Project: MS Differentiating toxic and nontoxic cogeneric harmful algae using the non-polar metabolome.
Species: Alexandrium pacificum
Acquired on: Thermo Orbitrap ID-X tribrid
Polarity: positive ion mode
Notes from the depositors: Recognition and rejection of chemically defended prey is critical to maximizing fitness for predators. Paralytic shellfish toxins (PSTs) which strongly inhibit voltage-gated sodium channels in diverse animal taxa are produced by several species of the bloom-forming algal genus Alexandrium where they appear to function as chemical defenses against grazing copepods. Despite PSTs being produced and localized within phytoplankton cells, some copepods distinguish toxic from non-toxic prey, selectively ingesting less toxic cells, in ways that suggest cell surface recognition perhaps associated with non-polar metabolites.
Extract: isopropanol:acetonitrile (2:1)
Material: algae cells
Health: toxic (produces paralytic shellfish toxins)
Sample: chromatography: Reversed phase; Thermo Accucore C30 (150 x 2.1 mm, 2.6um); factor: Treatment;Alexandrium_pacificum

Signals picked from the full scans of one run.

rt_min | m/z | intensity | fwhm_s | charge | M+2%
8.10 | 1571.413 | 2.3e6 | 3 | 1 | 57
8.10 | 707.634 | 2.1e6 | 4 | 1 | 15
8.10 | 771.718 | 1.9e6 | 2 | - | -
8.10 | 1519.382 | 1.8e6 | 3 | 1 | 55
8.10 | 850.786 | 1.5e6 | 3 | 1 | -
8.10 | 1550.353 | 1.5e6 | 3 | 1 | 64
8.10 | 809.758 | 1.1e6 | 4 | 1 | 32
8.10 | 798.736 | 1.0e6 | 3 | - | -
8.10 | 495.441 | 1.0e6 | 4 | 1 | -
8.10 | 1576.369 | 9.9e5 | 3 | 1 | 59
8.10 | 523.472 | 9.9e5 | 6 | 1 | -
8.10 | 836.771 | 6.9e5 | 3 | 1 | -
8.11 | 824.771 | 8.4e5 | 3 | - | -
8.11 | 1524.337 | 8.0e5 | 2 | 1 | 59
8.11 | 1193.872 | 5.1e5 | 10 | - | -
8.11 | 1158.985 | 5.0e5 | 4 | 1 | -
8.12 | 1674.460 | 6.2e5 | 10 | - | -
8.13 | 1456.257 | 1.4e6 | 2 | 1 | 64
8.13 | 1482.273 | 1.3e6 | 3 | 1 | 64
8.13 | 1597.427 | 8.1e5 | 6 | 1 | 76
8.13 | 928.776 | 7.9e5 | 3 | 1 | -
8.13 | 968.855 | 7.8e5 | 5 | - | -
8.13 | 1603.388 | 5.0e5 | 4 | - | -
8.13 | 878.781 | 4.9e5 | 4 | - | -
8.13 | 1062.869 | 4.7e5 | 6 | - | -
8.14 | 1451.302 | 3.2e6 | 3 | 1 | 50
8.14 | 854.760 | 3.1e6 | 4 | 1 | -
8.14 | 1477.317 | 2.5e6 | 3 | 1 | 61
8.14 | 944.770 | 1.2e6 | 4 | 1 | -
8.14 | 1020.875 | 5.0e5 | 4 | 1 | -
8.14 | 1700.478 | 4.9e5 | 5 | - | -
8.15 | 1579.364 | 2.1e6 | 4 | 1 | 67
8.15 | 1624.448 | 7.4e5 | 4 | 1 | -
8.15 | 1534.304 | 7.2e5 | 4 | 1 | 61
8.15 | 1584.319 | 7.1e5 | 4 | 1 | 50
8.15 | 875.790 | 6.0e5 | 4 | - | -
8.15 | 1216.939 | 4.6e5 | 6 | - | -
8.16 | 727.638 | 3.1e6 | 4 | 1 | -
8.16 | 966.849 | 2.8e6 | 6 | - | -
8.16 | 1529.348 | 2.5e6 | 4 | 1 | 53
8.16 | 741.654 | 1.7e6 | 3 | 1 | -
8.16 | 1508.288 | 1.6e6 | 5 | 1 | 71
8.16 | 1553.348 | 1.4e6 | 4 | 1 | 66
8.16 | 1090.904 | 1.2e6 | 4 | 1 | 40
8.16 | 1068.895 | 1.1e6 | 5 | 1 | 46
8.16 | 1025.836 | 9.1e5 | 4 | 1 | 28
8.16 | 849.774 | 8.3e5 | 6 | - | -
8.16 | 1086.870 | 6.7e5 | 11 | - | -
8.16 | 547.472 | 5.7e5 | 2 | - | -
8.17 | 825.694 | 2.7e6 | 6 | 1 | 16
8.17 | 742.674 | 1.6e6 | 4 | 1 | -
8.17 | 849.764 | 1.5e6 | 4 | - | -
8.17 | 1118.911 | 1.5e6 | 4 | 1 | 32
8.17 | 726.643 | 1.0e6 | 5 | 1 | -
8.17 | 1558.304 | 7.9e5 | 4 | 1 | -
8.17 | 1731.425 | 7.6e5 | 4 | 1 | 78
8.17 | 686.600 | 7.6e5 | 4 | - | -
8.17 | 1681.411 | 6.9e5 | 4 | 1 | -
8.17 | 1082.911 | 6.9e5 | 5 | 1 | -
8.17 | 1055.795 | 5.0e5 | 3 | - | -
8.17 | 1132.927 | 1.2e6 | 4 | 1 | 34
8.17 | 721.557 | 7.0e5 | 3 | 1 | -
8.17 | 851.768 | 4.9e5 | 3 | - | -
8.18 | 1003.773 | 6.6e5 | 6 | 1 | -
8.18 | 1087.873 | 6.1e5 | 9 | - | -
8.18 | 932.807 | 6.1e5 | 4 | 1 | -
8.18 | 1095.860 | 6.0e5 | 5 | 1 | -
8.18 | 714.643 | 5.1e5 | 4 | - | -
8.19 | 982.822 | 2.0e6 | 4 | 1 | 30
8.19 | 479.392 | 1.6e6 | 4 | 1 | -
8.19 | 1053.788 | 1.3e6 | 5 | 1 | -
8.19 | 1114.901 | 1.3e6 | 24 | 1 | -
8.19 | 884.770 | 8.2e5 | 7 | 1 | -
8.19 | 908.798 | 5.1e5 | 3 | - | -
8.20 | 1190.932 | 2.8e6 | 9 | 1 | -
8.20 | 1214.932 | 2.0e6 | 8 | 1 | -
8.20 | 1202.911 | 1.5e6 | 3 | 1 | 40
8.20 | 894.812 | 7.6e5 | 3 | 1 | -
8.20 | 934.786 | 7.0e5 | 7 | 1 | -
8.20 | 920.828 | 6.5e5 | 7 | - | -
8.21 | 958.822 | 2.3e6 | 3 | 1 | 21
8.21 | 1088.885 | 1.6e6 | 10 | 1 | -
8.21 | 1794.485 | 1.2e6 | 4 | 1 | -
8.21 | 1195.888 | 5.0e5 | 3 | 1 | -
8.21 | 1823.495 | 4.8e5 | 3 | 1 | -
8.22 | 1556.367 | 9.9e5 | 3 | 1 | -
8.22 | 1560.319 | 6.3e5 | 2 | 1 | -
8.22 | 1064.885 | 6.1e5 | 6 | 1 | -
8.22 | 1240.948 | 5.5e5 | 9 | - | -
8.23 | 972.802 | 3.3e6 | 5 | 1 | -
8.23 | 954.791 | 2.9e6 | 4 | 1 | 37
8.23 | 898.787 | 2.5e6 | 2 | 1 | -
8.23 | 1605.379 | 6.2e5 | 3 | 1 | -
8.23 | 914.817 | 5.5e5 | 4 | - | -
8.24 | 904.776 | 8.6e5 | 4 | 1 | -
8.24 | 902.808 | 5.6e5 | 3 | - | -
8.25 | 1783.480 | 1.5e6 | 4 | - | -
8.25 | 850.767 | 1.3e6 | 4 | - | -
8.25 | 928.833 | 1.3e6 | 5 | 1 | -
8.25 | 964.833 | 9.2e5 | 6 | 1 | -
8.25 | 1681.434 | 7.4e5 | 6 | - | -
8.25 | 915.821 | 6.9e5 | 5 | - | -
8.25 | 1127.883 | 4.8e5 | 4 | - | -
8.26 | 1018.880 | 3.0e6 | 5 | 1 | 28
8.26 | 1032.896 | 1.8e6 | 5 | 1 | 24
8.26 | 878.817 | 1.1e6 | 6 | - | -
8.26 | 864.802 | 9.5e5 | 5 | - | -
8.26 | 1650.463 | 7.5e5 | 3 | 1 | -
8.26 | 1832.493 | 7.3e5 | 6 | 1 | 92
8.26 | 911.790 | 5.6e5 | 6 | - | -
8.26 | 901.787 | 4.8e5 | 5 | - | -
8.27 | 900.802 | 3.0e6 | 6 | 1 | -
8.27 | 1675.475 | 2.7e6 | 3 | 1 | -
8.27 | 978.848 | 1.9e6 | 6 | 1 | -
8.27 | 1166.932 | 1.8e6 | 11 | - | -
8.27 | 927.857 | 9.7e5 | 6 | 1 | -
8.27 | 551.503 | 9.5e5 | 4 | - | -
8.27 | 573.488 | 9.1e5 | 5 | - | -
8.27 | 1706.446 | 8.5e5 | 5 | 1 | 49
8.27 | 577.519 | 8.4e5 | 5 | 1 | -
8.27 | 1699.475 | 7.8e5 | 4 | 1 | -
8.27 | 940.869 | 7.6e5 | 4 | - | -
8.27 | 937.797 | 6.7e5 | 5 | 1 | -
8.27 | 887.781 | 6.6e5 | 5 | - | -
8.27 | 943.715 | 6.0e5 | 8 | - | -
8.27 | 1762.531 | 5.1e5 | 6 | 1 | -
8.28 | 808.739 | 1.7e6 | 6 | 1 | -
8.28 | 173.448 | 1.5e6 | 7 | - | -
8.28 | 1756.462 | 1.4e6 | 6 | 1 | 91
8.28 | 1712.515 | 1.2e6 | 2 | - | -
8.28 | 1853.553 | 1.1e6 | 5 | 1 | 71
8.28 | 941.873 | 7.2e5 | 5 | - | -
8.28 | 1685.496 | 7.0e5 | 3 | - | -
8.28 | 963.812 | 6.9e5 | 4 | 1 | -
8.28 | 888.802 | 6.3e5 | 7 | 1 | -
8.28 | 1711.512 | 5.7e5 | 2 | - | -
8.28 | 995.729 | 5.7e5 | 6 | - | -
8.28 | 910.786 | 5.2e5 | 7 | - | -
8.28 | 1680.430 | 5.0e5 | 7 | - | -
8.29 | 1775.506 | 3.7e6 | 4 | 1 | -
8.29 | 1735.512 | 7.2e5 | 3 | 1 | 94
8.29 | 1784.484 | 6.7e5 | 4 | - | -
8.29 | 623.504 | 4.9e5 | 4 | - | -
8.29 | 926.853 | 1.5e6 | 5 | - | -
8.29 | 173.449 | 1.3e6 | 6 | - | -
8.29 | 1730.446 | 1.3e6 | 6 | 1 | -
8.29 | 952.833 | 1.2e6 | 4 | 1 | -
8.29 | 1806.478 | 1.1e6 | 5 | 1 | 88
8.29 | 1780.462 | 9.5e5 | 4 | 1 | 109
8.29 | 1788.547 | 5.0e5 | 4 | - | -
8.29 | 883.795 | 4.9e5 | 6 | - | -
8.30 | 1167.936 | 1.6e6 | 11 | - | -
8.30 | 906.791 | 1.0e6 | 3 | - | -
8.30 | 938.817 | 8.2e5 | 6 | 1 | -
8.30 | 1241.951 | 6.6e5 | 8 | - | -
8.31 | 782.724 | 1.6e6 | 3 | 1 | -
8.31 | 1008.838 | 1.1e6 | 5 | 1 | 31
8.31 | 880.776 | 5.7e5 | 2 | 1 | -
8.31 | 858.755 | 5.2e5 | 3 | 1 | -
8.32 | 1152.895 | 3.5e6 | 4 | 1 | 32
8.32 | 1050.849 | 1.4e6 | 4 | 1 | 34
8.32 | 959.826 | 1.4e6 | 4 | 1 | -
8.32 | 792.781 | 8.3e5 | 3 | 1 | -
8.32 | 902.817 | 7.2e5 | 2 | - | -
8.32 | 917.700 | 5.6e5 | 7 | - | -
8.33 | 1216.948 | 3.4e6 | 9 | 1 | 43
8.33 | 978.885 | 1.1e6 | 4 | 1 | 20
8.33 | 992.901 | 6.6e5 | 3 | - | -
8.33 | 1240.948 | 4.7e5 | 4 | - | -
8.34 | 1868.503 | 7.6e5 | 4 | 1 | -
8.34 | 1221.903 | 7.2e5 | 4 | 1 | -
8.35 | 1192.948 | 2.5e6 | 8 | 1 | 47
8.35 | 913.762 | 5.6e5 | 4 | 1 | -
8.35 | 1058.911 | 5.6e5 | 4 | 1 | -
8.35 | 977.826 | 5.1e5 | 3 | - | -
8.36 | 1242.964 | 1.7e6 | 9 | - | -
8.36 | 834.755 | 9.8e5 | 9 | 1 | 18
8.36 | 979.773 | 9.1e5 | 4 | 1 | 27
8.36 | 1197.903 | 7.3e5 | 7 | - | -
8.36 | 1044.895 | 7.3e5 | 4 | 1 | 32
8.37 | 953.757 | 2.4e6 | 4 | 1 | 24
8.37 | 1003.773 | 9.7e5 | 4 | 1 | 18
8.37 | 1068.895 | 6.1e5 | 3 | 1 | -
8.37 | 436.342 | 6.0e5 | 7 | 1 | -
8.38 | 1091.904 | 1.4e6 | 17 | - | -
8.38 | 1142.932 | 1.3e6 | 9 | - | -
8.38 | 1244.970 | 6.6e5 | 9 | - | -
8.39 | 413.266 | 1.0e6 | 7 | 1 | -
8.40 | 1198.907 | 6.6e5 | 7 | - | -
8.40 | 1095.856 | 6.3e5 | 6 | 1 | -
8.40 | 972.802 | 6.2e5 | 4 | - | -
8.40 | 1034.854 | 4.7e5 | 4 | 1 | 37
8.40 | 1243.967 | 1.6e6 | 9 | - | -
8.40 | 952.833 | 8.3e5 | 4 | 1 | -
8.41 | 929.757 | 2.7e6 | 3 | 1 | 19
8.41 | 994.880 | 2.1e6 | 4 | 1 | 23
8.41 | 1008.895 | 1.5e6 | 4 | 1 | 31
8.41 | 1126.880 | 1.5e6 | 4 | 1 | 34
8.41 | 903.741 | 1.3e6 | 4 | - | -
8.41 | 904.745 | 1.2e6 | 3 | 1 | -
8.41 | 982.880 | 9.5e5 | 4 | 1 | 21
8.41 | 1005.788 | 7.9e5 | 3 | 1 | 27
8.41 | 1070.911 | 5.1e5 | 4 | 1 | 23
8.42 | 942.849 | 2.6e6 | 4 | 1 | -
8.42 | 877.726 | 2.2e6 | 4 | 1 | -
8.42 | 956.864 | 1.5e6 | 4 | 1 | -
8.42 | 968.864 | 1.3e6 | 4 | 1 | -
8.43 | 880.797 | 2.0e6 | 4 | 1 | 14
8.43 | 1141.920 | 1.6e6 | 11 | - | -
8.44 | 860.770 | 1.5e6 | 9 | 1 | 20
8.44 | 936.802 | 6.3e5 | 6 | 1 | -
8.44 | 1220.971 | 5.8e5 | 8 | - | -
8.44 | 938.817 | 5.2e5 | 4 | 1 | -
8.44 | 1580.187 | 5.1e5 | 4 | 1 | 60
8.44 | 1092.908 | 4.9e5 | 10 | - | -
8.44 | 1703.507 | 4.9e5 | 5 | 1 | -
8.45 | 876.802 | 1.7e6 | 4 | 1 | -
8.45 | 1677.492 | 8.2e5 | 3 | 1 | -
8.45 | 750.734 | 7.4e5 | 6 | 1 | -
8.45 | 904.833 | 5.5e5 | 6 | 1 | -
8.46 | 828.744 | 7.7e5 | 4 | 1 | -
8.46 | 820.813 | 6.2e5 | 4 | 1 | -
8.47 | 910.786 | 1.8e6 | 4 | 1 | 19
8.47 | 878.817 | 1.7e6 | 5 | 1 | -
8.47 | 1658.447 | 1.4e6 | 7 | 1 | 75
8.47 | 577.519 | 1.1e6 | 4 | - | -
8.47 | 804.745 | 1.1e6 | 5 | 1 | 25
8.47 | 549.488 | 1.0e6 | 5 | 1 | -
8.47 | 173.449 | 7.9e5 | 4 | - | -
8.48 | 1632.431 | 3.3e6 | 4 | 1 | 80
8.48 | 1090.901 | 1.8e6 | 15 | - | -
8.48 | 523.472 | 1.1e6 | 4 | 1 | -
8.48 | 864.802 | 9.6e5 | 5 | 1 | -
8.48 | 1213.032 | 5.8e5 | 5 | 1 | -
8.48 | 1187.016 | 4.7e5 | 5 | - | -
8.49 | 1606.416 | 2.1e6 | 3 | 1 | 61
8.49 | 895.698 | 6.5e5 | 5 | 1 | -
8.50 | 801.695 | 3.7e6 | 5 | 1 | 13
8.50 | 1024.833 | 2.4e6 | 4 | 1 | 30
8.50 | 1218.964 | 1.6e6 | 9 | 1 | -
8.50 | 1943.523 | 1.2e6 | 3 | 1 | 107
8.50 | 1575.444 | 1.1e6 | 3 | 1 | 47
8.50 | 1942.522 | 5.7e5 | 4 | - | -
8.50 | 1044.896 | 5.4e5 | 4 | - | -
8.50 | 1580.400 | 4.9e5 | 3 | 1 | -
8.50 | 843.684 | 4.8e5 | 6 | 1 | -
8.51 | 916.797 | 2.5e6 | 4 | 1 | 22
8.51 | 858.791 | 2.2e6 | 4 | 1 | -
8.51 | 1140.917 | 2.1e6 | 10 | - | -
8.51 | 1280.958 | 1.1e6 | 3 | 1 | -
8.51 | 1268.979 | 9.9e5 | 10 | - | -
8.51 | 977.827 | 5.4e5 | 5 | - | -
8.51 | 1713.528 | 5.4e5 | 4 | 1 | 42
8.51 | 1146.875 | 4.8e5 | 3 | - | -
8.51 | 978.885 | 8.1e5 | 4 | 1 | 46
8.52 | 1679.507 | 2.0e6 | 4 | 1 | 77
8.52 | 952.869 | 6.6e5 | 5 | 1 | -
8.52 | 906.791 | 6.1e5 | 4 | 1 | -
8.53 | 1093.920 | 2.6e6 | 8 | - | -
8.53 | 1036.869 | 1.5e6 | 5 | 1 | 37
8.53 | 1684.462 | 7.2e5 | 5 | 1 | 87
8.53 | 1731.537 | 6.8e5 | 4 | 1 | 70
8.53 | 930.848 | 6.2e5 | 5 | 1 | -
8.53 | 886.786 | 6.1e5 | 6 | 1 | -
8.53 | 1162.995 | 5.3e5 | 7 | - | -
8.53 | 1068.916 | 5.0e5 | 6 | - | -
8.54 | 1116.917 | 2.8e6 | 16 | 1 | 33
8.54 | 902.817 | 2.1e6 | 4 | 1 | 19
8.54 | 1705.522 | 1.3e6 | 4 | 1 | 83
8.54 | 1710.477 | 5.9e5 | 4 | 1 | 86
8.54 | 1736.492 | 4.6e5 | 4 | 1 | 68
8.55 | 982.880 | 5.3e5 | 4 | 1 | -
8.56 | 1092.916 | 3.2e6 | 7 | - | -
8.56 | 1094.923 | 9.7e5 | 7 | 1 | -
8.56 | 1244.979 | 6.9e5 | 8 | 1 | 46
8.56 | 968.864 | 6.8e5 | 5 | 1 | -
8.57 | 1269.983 | 7.9e5 | 11 | - | -
8.57 | 903.741 | 7.7e5 | 4 | 1 | -
8.58 | 960.838 | 6.1e5 | 4 | 1 | -
8.59 | 1147.887 | 1.5e6 | 7 | 1 | -
8.59 | 1097.872 | 1.1e6 | 6 | 1 | -
8.59 | 728.659 | 8.8e5 | 4 | 1 | -
8.59 | 1171.966 | 7.6e5 | 6 | 1 | 14
8.59 | 1213.010 | 5.7e5 | 7 | 1 | -
8.59 | 1220.978 | 5.5e5 | 5 | 1 | -
8.59 | 776.749 | 5.0e5 | 8 | 1 | -
8.60 | 1121.872 | 9.3e5 | 8 | 1 | 24
8.60 | 1227.026 | 4.8e5 | 8 | 1 | -
8.61 | 1159.866 | 8.2e5 | 3 | 1 | 33
8.62 | 1133.851 | 9.0e5 | 4 | 1 | 35
8.62 | 1198.974 | 5.4e5 | 4 | 1 | 36
8.62 | 1224.989 | 4.8e5 | 4 | 1 | 28
8.63 | 830.760 | 2.5e6 | 4 | 1 | 14
8.63 | 976.832 | 1.6e6 | 4 | 1 | 24
8.63 | 905.757 | 5.8e5 | 5 | 1 | -
8.64 | 862.786 | 1.1e6 | 7 | 1 | 18
8.64 | 938.853 | 5.0e5 | 3 | 1 | -
8.64 | 984.896 | 4.9e5 | 4 | 1 | -
8.65 | 903.821 | 1.1e6 | 7 | - | -
8.65 | 1078.895 | 8.0e5 | 5 | 1 | 36
8.65 | 1001.836 | 6.1e5 | 4 | - | -
8.65 | 1706.526 | 5.7e5 | 4 | - | -
8.65 | 978.849 | 5.4e5 | 4 | - | -
8.65 | 173.448 | 4.9e5 | 3 | - | -
8.66 | 954.885 | 3.2e6 | 4 | 1 | 21
8.66 | 836.771 | 3.1e6 | 5 | 1 | 19
8.66 | 968.900 | 2.3e6 | 4 | 1 | 19
8.66 | 1020.895 | 2.2e6 | 4 | 1 | 19
8.66 | 980.901 | 2.0e6 | 4 | 1 | 29
8.66 | 955.772 | 1.7e6 | 6 | 1 | 26
8.66 | 889.762 | 1.6e6 | 5 | 1 | 19
8.66 | 994.916 | 1.4e6 | 4 | 1 | 24
8.66 | 1034.911 | 1.3e6 | 6 | 1 | 18
8.66 | 915.778 | 1.1e6 | 5 | 1 | 22
8.66 | 881.748 | 1.1e6 | 7 | - | -
8.66 | 970.880 | 7.8e5 | 4 | - | -
8.66 | 1741.559 | 5.8e5 | 4 | 1 | 71
8.67 | 1781.554 | 1.6e6 | 4 | 1 | 83
8.67 | 1731.538 | 6.5e5 | 4 | 1 | 84
8.67 | 800.749 | 5.3e5 | 4 | 1 | -
8.68 | 1144.946 | 1.1e6 | 2 | - | -
8.68 | 1831.569 | 1.0e6 | 4 | 1 | 89
8.68 | 906.849 | 7.8e5 | 5 | 1 | -
8.68 | 1786.509 | 5.0e5 | 4 | - | -
8.69 | 953.836 | 1.5e6 | 4 | 1 | -
8.69 | 810.755 | 1.2e6 | 6 | 1 | 17
8.69 | 1787.513 | 9.5e5 | 4 | 1 | 28
8.69 | 1040.885 | 8.7e5 | 9 | 1 | 25
8.69 | 930.849 | 5.5e5 | 6 | - | -
8.70 | 898.786 | 3.5e6 | 4 | 1 | -
8.70 | 173.449 | 5.0e5 | 4 | - | -
8.70 | 979.773 | 4.9e5 | 5 | 1 | -
8.71 | 952.834 | 1.2e6 | 4 | - | -
8.71 | 945.731 | 6.4e5 | 5 | 1 | -
8.73 | 754.729 | 1.0e6 | 4 | 1 | -
8.74 | 1007.804 | 2.2e6 | 4 | 1 | 26
8.74 | 1072.927 | 1.6e6 | 4 | 1 | 29
8.74 | 1086.942 | 1.1e6 | 5 | 1 | 27
8.74 | 1220.979 | 5.4e5 | 13 | - | -
8.74 | 1030.880 | 5.4e5 | 4 | 1 | 27
8.75 | 856.775 | 2.7e6 | 4 | 1 | 24
8.75 | 981.788 | 1.9e6 | 4 | 1 | 30
8.75 | 808.775 | 1.3e6 | 4 | 1 | 15
8.75 | 1060.927 | 1.1e6 | 5 | 1 | 26
8.75 | 1123.888 | 1.1e6 | 13 | 1 | 31
8.75 | 861.731 | 5.7e5 | 3 | 1 | 24
8.75 | 1171.966 | 4.6e5 | 7 | - | -
8.76 | 1046.911 | 1.5e6 | 4 | 1 | 30
8.77 | 1118.932 | 3.8e6 | 15 | 1 | -
8.77 | 1026.849 | 1.3e6 | 4 | 1 | 16
8.77 | 1070.932 | 6.9e5 | 7 | 1 | -
8.77 | 1189.011 | 6.0e5 | 15 | 1 | 31
8.77 | 1203.026 | 5.9e5 | 8 | 1 | -
8.77 | 806.760 | 5.9e5 | 4 | 1 | -
8.77 | 1196.975 | 5.6e5 | 10 | - | -
8.77 | 1221.983 | 5.3e5 | 10 | - | -
8.77 | 301.141 | 4.9e5 | 8 | 1 | -
8.77 | 1216.029 | 4.7e5 | 10 | - | -
8.78 | 1144.948 | 3.3e6 | 13 | 1 | 29
8.78 | 980.901 | 5.0e5 | 4 | 1 | 17
8.78 | 1253.042 | 4.7e5 | 9 | 1 | -
8.79 | 1411.204 | 3.7e6 | 4 | 1 | 64
8.79 | 910.823 | 2.1e6 | 4 | - | -
8.79 | 1042.901 | 1.4e6 | 7 | 1 | 18
8.79 | 1173.903 | 1.2e6 | 11 | 1 | -
8.79 | 1416.159 | 9.8e5 | 4 | 1 | 57
8.79 | 719.574 | 7.3e5 | 4 | 1 | -
8.80 | 1195.967 | 1.6e6 | 15 | - | -
8.80 | 369.352 | 1.5e6 | 4 | 1 | -
8.80 | 413.266 | 1.4e6 | 8 | 1 | -
8.80 | 1149.903 | 9.3e5 | 11 | 1 | 37
8.80 | 860.807 | 7.8e5 | 5 | 1 | 16
8.80 | 1239.026 | 6.9e5 | 8 | 1 | 38
8.80 | 1047.856 | 5.4e5 | 6 | - | -
8.80 | 1215.026 | 5.3e5 | 7 | - | -
8.81 | 1000.833 | 2.2e6 | 4 | 1 | -
8.81 | 1199.919 | 4.7e5 | 10 | 1 | 35
8.83 | 926.817 | 3.6e6 | 4 | 1 | 17
8.84 | 905.757 | 8.0e5 | 3 | 1 | -
8.84 | 970.880 | 7.4e5 | 5 | 1 | -
8.84 | 984.895 | 6.0e5 | 4 | 1 | -
8.86 | 904.833 | 2.4e6 | 4 | 1 | 18
8.86 | 1740.524 | 6.0e5 | 3 | 1 | 78
8.86 | 1194.964 | 1.8e6 | 14 | - | -
8.86 | 1735.569 | 1.8e6 | 3 | 1 | 79
8.86 | 778.765 | 1.3e6 | 7 | - | -
8.86 | 887.746 | 1.2e6 | 7 | 1 | 23
8.86 | 932.864 | 1.1e6 | 3 | 1 | -
8.86 | 966.885 | 8.6e5 | 6 | 1 | 19
8.86 | 880.814 | 6.3e5 | 5 | - | -
8.86 | 1294.880 | 5.6e5 | 4 | 1 | -
8.86 | 1223.998 | 5.4e5 | 7 | 1 | -
8.87 | 1714.509 | 1.5e6 | 4 | 1 | 90
8.87 | 952.869 | 1.3e6 | 5 | 1 | 20
8.87 | 908.807 | 9.9e5 | 5 | 1 | -
8.87 | 892.833 | 7.7e5 | 6 | 1 | -
8.87 | 848.844 | 6.9e5 | 8 | - | -
8.87 | 849.847 | 6.2e5 | 8 | - | -
8.87 | 1241.063 | 5.6e5 | 4 | 1 | 44
8.88 | 1688.493 | 2.0e6 | 4 | 1 | 66
